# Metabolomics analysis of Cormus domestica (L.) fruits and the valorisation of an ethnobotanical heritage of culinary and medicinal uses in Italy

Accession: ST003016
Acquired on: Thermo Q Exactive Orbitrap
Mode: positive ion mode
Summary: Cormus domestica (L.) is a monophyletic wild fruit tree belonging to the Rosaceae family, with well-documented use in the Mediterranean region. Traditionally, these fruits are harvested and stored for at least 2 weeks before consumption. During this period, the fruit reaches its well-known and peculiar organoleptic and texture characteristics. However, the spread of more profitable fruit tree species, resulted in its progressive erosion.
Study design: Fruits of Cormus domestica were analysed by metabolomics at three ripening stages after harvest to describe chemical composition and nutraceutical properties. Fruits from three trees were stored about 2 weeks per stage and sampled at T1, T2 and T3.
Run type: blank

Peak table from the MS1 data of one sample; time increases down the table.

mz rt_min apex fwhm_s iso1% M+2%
283.1750 7.34 3.0e5 6 - -
212.1642 7.34 2.8e5 2 - -
177.9804 7.35 1.5e6 259 - -
355.2839 7.35 2.9e5 17 - -
278.2460 7.35 2.7e5 14 - -
214.2162 7.38 5.9e5 4 - -
130.9649 7.39 5.9e5 2 - -
307.1513 7.39 3.9e5 6 - -
130.9649 7.42 6.2e5 8 - -
389.2504 7.42 1.5e6 6 - -
384.2951 7.42 3.5e5 5 - -
226.1127 7.42 2.7e5 4 - -
367.2687 7.43 4.1e5 6 - -
192.1743 7.44 4.3e5 4 - -
192.1380 7.45 1.6e6 3 - -
115.1116 7.45 1.0e6 3 - -
173.1534 7.45 5.7e5 3 - -
208.1905 7.45 5.1e5 3 - -
323.1826 7.45 4.1e5 5 - -
275.1163 7.45 4.1e5 3 - -
229.1196 7.45 3.8e5 3 - -
236.2217 7.45 2.2e6 3 10 -
157.1221 7.45 1.3e6 5 - -
214.1198 7.45 4.5e5 3 - -
390.2539 7.45 3.4e5 5 - -
179.1037 7.46 2.3e6 3 10 -
139.1115 7.46 1.7e6 4 - -
229.1434 7.46 8.0e5 3 - -
261.1095 7.46 5.0e5 4 - -
246.1697 7.47 5.4e5 3 - -
149.0181 7.47 2.8e5 5 - -
293.1356 7.48 6.4e5 3 - -
245.1508 7.48 3.8e5 3 - -
205.1585 7.48 3.0e5 3 - -
221.1142 7.48 2.9e5 7 - -
295.1513 7.48 8.4e5 4 - -
238.1773 7.49 3.0e5 2 - -
259.1538 7.49 4.2e5 4 - -
255.1562 7.50 1.8e6 5 - -
281.1356 7.50 1.0e6 3 - -
269.1356 7.50 5.6e5 5 - -
291.1564 7.50 4.1e5 14 - -
216.1955 7.50 3.2e5 3 - -
221.1506 7.51 9.6e5 3 - -
139.0384 7.51 3.0e5 5 - -
115.0864 7.53 2.7e5 9 - -
241.1406 7.55 2.3e6 4 12 -
199.1300 7.56 1.8e6 5 - -
191.1037 7.56 3.4e5 4 - -
165.1271 7.56 2.8e5 34 - -
263.1615 7.56 1.1e6 4 - -
181.0493 7.57 1.2e6 3 - -
268.1540 7.57 7.0e5 3 - -
163.0387 7.58 1.3e6 3 - -
241.1769 7.58 8.3e5 3 - -
207.1351 7.58 3.0e5 5 - -
373.2190 7.59 4.1e5 5 - -
225.1484 7.59 4.9e5 4 - -
263.0676 7.59 4.5e5 3 - -
192.9756 7.59 3.2e5 102 - -
200.2369 7.59 3.1e5 3 - -
265.1407 7.60 1.2e6 3 - -
173.1646 7.60 1.3e6 3 - -
197.1142 7.61 4.5e5 4 - -
172.1693 7.62 1.4e6 4 - -
289.1771 7.62 3.7e5 4 - -
152.0471 7.62 3.4e5 64 - -
395.1672 7.63 2.2e6 3 17 -
390.2117 7.63 3.4e5 2 - -
275.1614 7.65 5.4e5 6 - -
293.1357 7.65 3.7e5 9 - -
245.1744 7.65 3.5e5 3 - -
309.1305 7.67 2.9e5 4 - -
257.1719 7.68 3.9e5 3 - -
149.0181 7.68 3.0e5 3 - -
237.1456 7.70 1.1e6 4 - -
151.1479 7.70 3.3e5 4 - -
313.1619 7.71 5.1e5 4 - -
331.1512 7.71 3.0e5 2 - -
203.2116 7.73 3.2e5 3 - -
193.1585 7.73 6.4e5 4 - -
233.1508 7.74 1.4e6 3 - -
263.1614 7.74 8.4e5 4 - -
267.1564 7.75 5.5e5 5 - -
186.2213 7.76 1.0e6 3 - -
310.2007 7.76 3.5e5 2 - -
149.0181 7.76 2.9e5 3 - -
247.1300 7.76 6.3e5 3 - -
315.1563 7.76 4.0e5 3 - -
219.1349 7.76 3.7e5 3 - -
225.1479 7.77 4.7e5 4 - -
241.1405 7.77 2.0e6 5 15 11
205.1584 7.77 6.9e5 4 - -
237.1845 7.77 5.7e5 5 - -
177.1635 7.77 5.0e5 3 - -
221.1143 7.78 3.8e5 4 - -
223.1690 7.78 2.1e6 3 15 -
195.1741 7.78 4.7e5 4 - -
149.0178 7.78 3.1e5 3 - -
309.1670 7.78 3.0e5 21 - -
325.1617 7.78 2.8e5 2 - -
127.9791 7.79 1.2e6 434 - -
130.9650 7.79 5.3e5 34 - -
193.1192 7.79 3.8e5 3 - -
139.0386 7.79 3.3e5 10 - -
369.3511 7.79 2.8e5 8 - -
255.1951 7.80 5.0e5 5 - -
277.1771 7.81 8.7e5 5 - -
245.1508 7.81 7.1e5 3 - -
539.2093 7.81 5.1e5 3 - -
247.1666 7.82 3.8e5 5 - -
189.1635 7.82 3.2e5 3 - -
252.1567 7.82 2.8e5 2 - -
295.1513 7.83 6.8e5 5 - -
197.1646 7.83 6.3e5 3 - -
277.1408 7.84 1.7e6 4 16 -
255.1587 7.84 1.6e6 3 14 -
272.1853 7.84 7.7e5 3 - -
139.0385 7.84 2.8e5 4 - -
301.1042 7.84 3.5e5 3 - -
256.0457 7.85 2.0e6 3 - -
307.0961 7.85 4.9e5 3 - -
268.1540 7.85 4.5e5 3 - -
329.0781 7.85 4.2e5 3 - -
149.0181 7.85 3.1e5 11 - -
172.1693 7.85 6.2e5 4 - -
273.1094 7.85 4.8e5 3 - -
210.1850 7.85 2.8e5 4 - -
172.2057 7.86 7.7e5 3 - -
279.1927 7.86 2.8e5 4 - -
183.1378 7.87 5.5e5 19 - -
231.1588 7.88 4.5e5 6 - -
289.1771 7.90 5.6e5 3 - -
240.1954 7.90 2.9e5 3 - -
226.1798 7.91 1.8e6 3 - -
298.1259 7.91 4.2e5 3 - -
179.1067 7.91 2.8e5 41 - -
187.1802 7.92 1.0e6 3 - -
209.1619 7.92 3.3e5 2 - -
143.0355 7.92 2.9e5 9 - -
249.1846 7.94 1.7e6 3 - -
271.1665 7.95 9.6e5 3 - -
281.1357 7.95 4.5e5 5 - -
305.1719 7.95 3.1e5 12 - -
299.2118 7.95 2.9e5 3 - -
240.0508 7.96 1.9e6 3 13 -
229.1795 7.96 5.6e5 7 - -
183.9883 7.96 4.9e5 3 - -
139.0386 7.96 3.5e5 7 - -
269.1721 7.97 4.9e5 3 - -
165.1272 7.97 1.9e6 3 15 -
266.1514 7.97 1.1e6 4 - -
298.1777 7.97 5.5e5 4 - -
268.1881 7.97 2.9e5 2 - -
273.1457 7.97 2.9e5 2 - -
273.2529 7.97 2.8e5 2 - -
187.1090 7.98 6.5e5 3 - -
243.1953 7.98 4.0e5 4 - -
149.0177 7.98 3.2e5 9 - -
247.1301 7.98 1.0e6 3 - -
249.1458 7.98 7.6e5 4 - -
338.1664 7.98 7.5e5 3 - -
352.1821 7.98 3.5e5 2 - -
207.1354 7.98 3.1e5 6 - -
315.1776 7.99 4.3e5 5 - -
447.2923 7.99 9.0e5 7 26 -
211.1302 7.99 3.5e5 4 - -
190.9791 8.00 5.1e5 147 - -
233.1509 8.00 4.1e5 3 - -
228.2319 8.00 1.5e6 5 - -
442.3370 8.00 3.6e5 7 - -
149.0070 8.02 3.9e5 18 - -
225.1957 8.02 6.1e5 3 - -
295.1877 8.02 4.4e5 4 - -
149.0181 8.02 3.5e5 10 - -
319.0784 8.03 3.6e5 174 - -
198.1850 8.04 1.1e6 3 - -
240.2318 8.04 3.5e5 45 - -
339.3448 8.04 3.0e5 29 - -
264.0781 8.04 2.8e5 2 - -
182.9855 8.04 3.1e5 65 - -
220.1668 8.05 3.5e5 3 - -
210.1849 8.06 4.2e5 4 - -
225.1464 8.06 5.0e5 11 - -
223.1691 8.07 1.5e6 3 14 -
177.1635 8.07 3.1e5 4 - -
139.0384 8.07 2.9e5 2 - -
234.1697 8.07 5.8e5 3 - -
111.0204 8.07 2.7e5 9 - -
247.1666 8.09 1.7e6 4 15 -
207.1740 8.09 9.3e5 5 - -
225.1846 8.09 7.7e5 4 - -
261.1458 8.10 1.9e6 3 14 -
239.1640 8.10 1.2e6 3 - -
221.1535 8.10 6.6e5 4 - -
245.1509 8.11 1.9e6 5 18 -
308.1852 8.11 8.3e5 3 - -
205.1584 8.11 8.1e5 3 - -
271.1665 8.11 3.7e5 3 - -
347.0295 8.11 3.4e5 2 - -
141.9584 8.11 1.4e6 13 - -
183.0802 8.11 7.3e5 3 - -
324.1414 8.11 2.8e5 2 - -
325.1618 8.12 3.9e5 6 - -
317.1356 8.12 3.0e5 2 - -
269.1744 8.13 1.5e6 3 15 -
251.1635 8.13 8.0e5 4 - -
291.1564 8.14 1.8e6 3 18 -
184.1694 8.14 3.3e5 7 - -
184.9769 8.16 4.5e5 205 - -
235.1300 8.16 6.0e5 7 - -
319.1513 8.17 2.2e6 3 16 -
149.0959 8.17 3.1e5 5 - -
147.0439 8.17 3.0e5 48 - -
183.1741 8.17 2.9e5 18 - -
308.1853 8.18 1.9e6 3 19 -
330.1672 8.18 1.9e6 3 20 -
151.9495 8.18 1.8e6 266 - -
309.1670 8.18 3.4e5 30 - -
346.1413 8.18 2.9e5 1 - -
289.1772 8.18 2.9e5 17 - -
506.5290 8.19 3.0e5 49 - -
257.2664 8.19 6.6e5 49 - -
355.2838 8.19 3.5e5 26 - -
140.9955 8.19 2.9e5 104 - -
149.1323 8.19 2.8e5 14 - -
177.1270 8.20 3.1e5 13 - -
254.1829 8.20 3.0e5 2 - -
139.9878 8.20 2.9e5 133 - -
259.1901 8.20 4.4e5 5 - -
249.2057 8.21 1.9e6 4 13 -
141.9584 8.21 1.5e6 16 - -
263.0559 8.21 5.9e5 16 - -
130.9650 8.21 5.3e5 17 - -
105.9628 8.21 4.0e5 211 - -
223.0633 8.21 3.9e5 21 - -
266.2322 8.22 2.9e5 3 - -
350.9867 8.22 1.7e6 3 - -
348.9896 8.22 1.7e6 4 - -
329.0048 8.22 1.3e6 4 - -
327.0078 8.22 1.2e6 4 - -
193.1194 8.22 1.0e6 3 - -
352.9837 8.22 5.3e5 3 - -
331.0017 8.23 4.1e5 3 - -
225.1461 8.23 3.0e5 13 - -
171.1377 8.25 1.2e6 5 - -
149.0181 8.25 3.3e5 4 - -
233.1744 8.25 9.5e5 3 - -
213.1846 8.25 6.2e5 10 - -
277.1432 8.26 9.8e5 3 - -
215.1639 8.26 9.2e5 4 - -
293.1358 8.26 3.0e5 5 - -
194.1513 8.27 1.1e6 3 - -
291.1564 8.27 1.0e6 5 - -
139.0384 8.28 2.9e5 4 - -
271.1665 8.29 2.8e5 2 - -
249.1094 8.29 3.3e5 3 - -
143.0357 8.29 3.1e5 15 - -
163.0387 8.30 1.4e6 5 - -
149.0180 8.31 3.5e5 4 - -
139.0383 8.31 2.8e5 3 - -
249.1821 8.31 2.1e6 3 18 -
153.9482 8.32 1.1e6 260 - -
235.1691 8.32 1.0e6 4 - -
270.2061 8.32 4.6e5 3 - -
193.1585 8.32 2.8e5 18 - -
263.1251 8.33 1.5e6 3 - -
315.1200 8.33 4.3e5 3 - -
181.1221 8.33 8.1e5 4 - -
207.1350 8.33 4.9e5 4 - -
305.1486 8.34 3.4e5 2 - -
139.0543 8.34 1.2e6 294 - -
292.0434 8.35 3.4e5 2 - -
250.1183 8.35 8.3e5 3 - -
223.1680 8.35 3.4e5 11 - -
299.1826 8.36 2.2e6 3 16 -
293.1509 8.36 4.0e5 2 - -
311.1842 8.36 3.3e5 4 - -
181.1584 8.36 2.9e5 19 - -
339.3449 8.37 2.8e5 7 - -
149.0180 8.39 3.6e5 6 - -
244.2269 8.39 1.9e6 3 - -
201.1482 8.39 1.8e6 5 13 -
272.2581 8.39 1.1e6 3 - -
137.0959 8.39 8.2e5 5 - -
265.1562 8.39 5.2e5 3 - -
151.1479 8.39 4.6e5 4 - -
258.2426 8.39 3.8e5 2 - -
256.2269 8.39 3.0e5 2 - -
187.1326 8.40 1.7e6 5 - -
182.0233 8.40 7.2e5 300 - -
191.1791 8.40 7.0e5 3 - -
209.1897 8.40 3.1e5 13 - -
186.1486 8.40 4.3e5 4 - -
237.1840 8.41 4.3e5 31 - -
271.1304 8.41 3.2e5 4 - -
177.9805 8.42 1.9e6 66 - -
170.0961 8.43 9.3e5 7 - -
245.1744 8.43 4.2e5 4 - -
149.0180 8.44 3.3e5 7 - -
149.1323 8.44 3.2e5 10 - -
209.1535 8.44 1.0e6 4 - -
257.1509 8.44 3.0e5 5 - -
305.1719 8.44 2.8e5 25 - -
310.1985 8.46 4.7e5 2 - -
244.1904 8.46 3.7e5 3 - -
343.2087 8.46 1.3e6 3 14 -
130.9649 8.46 4.8e5 6 - -
276.0485 8.46 2.9e5 2 - -
249.1094 8.47 1.3e6 3 - -
257.1144 8.48 3.1e5 2 - -
256.2995 8.48 2.9e5 1 - -
243.1952 8.48 3.8e5 9 - -
277.1793 8.49 1.0e6 3 - -
149.0181 8.49 3.9e5 5 - -
167.0672 8.49 2.9e5 8 - -
228.1284 8.49 2.9e5 11 - -
219.1351 8.50 4.0e5 3 - -
279.0995 8.50 3.7e5 2 - -
231.1588 8.50 9.5e5 3 - -
197.1534 8.50 7.3e5 7 - -
269.1720 8.51 6.4e5 4 - -
275.1225 8.51 3.7e5 2 - -
295.1887 8.51 3.2e5 6 - -
226.1799 8.51 3.2e5 2 - -
152.9505 8.51 2.8e5 96 - -
248.1619 8.52 3.2e5 3 - -
231.1350 8.53 3.5e5 3 - -
242.2475 8.54 5.8e5 12 - -
306.2636 8.54 1.6e6 3 16 -
311.2190 8.54 6.4e5 4 - -
259.1665 8.54 5.8e5 7 - -
141.9584 8.55 1.4e6 10 - -
145.1221 8.55 3.4e5 3 - -
167.0702 8.56 1.7e6 3 - -
195.1741 8.56 3.0e5 4 - -
205.1194 8.56 2.9e5 2 - -
261.1824 8.56 3.5e5 4 - -
241.1796 8.56 3.1e5 6 - -
263.1615 8.57 1.0e6 4 - -
333.1667 8.57 3.6e5 2 - -
179.1427 8.58 2.8e5 21 - -
383.1994 8.58 7.9e5 3 - -
186.1850 8.58 3.8e5 3 - -
107.0490 8.58 2.8e5 5 - -
319.1748 8.59 1.0e6 3 - -
259.1302 8.59 5.9e5 3 - -
336.2014 8.59 4.5e5 3 - -
167.0493 8.61 3.3e5 201 - -
506.5290 8.61 3.0e5 11 - -
253.1795 8.61 1.2e6 4 - -
308.1851 8.61 1.1e6 3 - -
149.0230 8.61 6.2e5 14 - -
130.9650 8.61 5.0e5 9 - -
275.1614 8.62 1.6e6 4 15 -
330.1672 8.62 7.4e5 3 - -
307.1877 8.62 4.5e5 7 - -
337.1042 8.63 9.4e5 3 - -
149.0595 8.63 4.2e5 8 - -
247.1666 8.63 7.6e5 3 - -
269.1146 8.63 3.7e5 2 - -
166.0987 8.63 3.2e5 2 - -
248.1853 8.64 7.7e5 3 - -
299.1826 8.64 5.7e5 4 - -
356.9089 8.64 2.8e5 17 - -
258.2789 8.65 1.2e6 3 - -
311.1825 8.65 5.0e5 5 - -
333.1582 8.65 2.9e5 3 - -
217.1795 8.66 1.2e6 3 - -
319.1512 8.66 6.6e5 3 - -
255.1353 8.66 6.6e5 4 - -
241.1068 8.66 3.6e5 2 - -
327.2159 8.66 3.4e5 2 - -
307.1500 8.66 3.1e5 4 - -
344.2428 8.66 3.0e5 2 - -
349.1982 8.66 7.6e5 3 - -
301.1319 8.66 4.7e5 4 - -
149.0179 8.66 3.8e5 6 - -
267.1563 8.67 1.0e6 3 - -
167.0706 8.67 4.1e5 16 - -
273.2057 8.67 3.6e5 3 - -
251.1977 8.68 7.3e5 4 - -
107.9597 8.68 3.0e5 22 - -
185.9744 8.69 2.2e6 274 - -
130.9649 8.69 4.3e5 3 - -
193.0833 8.69 3.0e5 7 - -
281.1509 8.69 4.5e5 2 - -
434.2467 8.69 2.9e5 2 - -
251.1614 8.70 8.7e5 11 - -
149.0182 8.70 3.7e5 4 - -
172.1693 8.71 1.1e6 3 - -
305.1720 8.71 5.4e5 3 - -
194.1512 8.71 5.0e5 3 - -
274.2737 8.71 4.5e5 3 - -
273.1094 8.72 1.0e6 3 - -
177.0545 8.72 2.9e5 3 - -
149.0230 8.73 7.7e5 13 - -
237.2209 8.73 3.5e5 108 - -
319.0784 8.73 3.2e5 36 - -
291.1565 8.74 2.9e5 6 - -
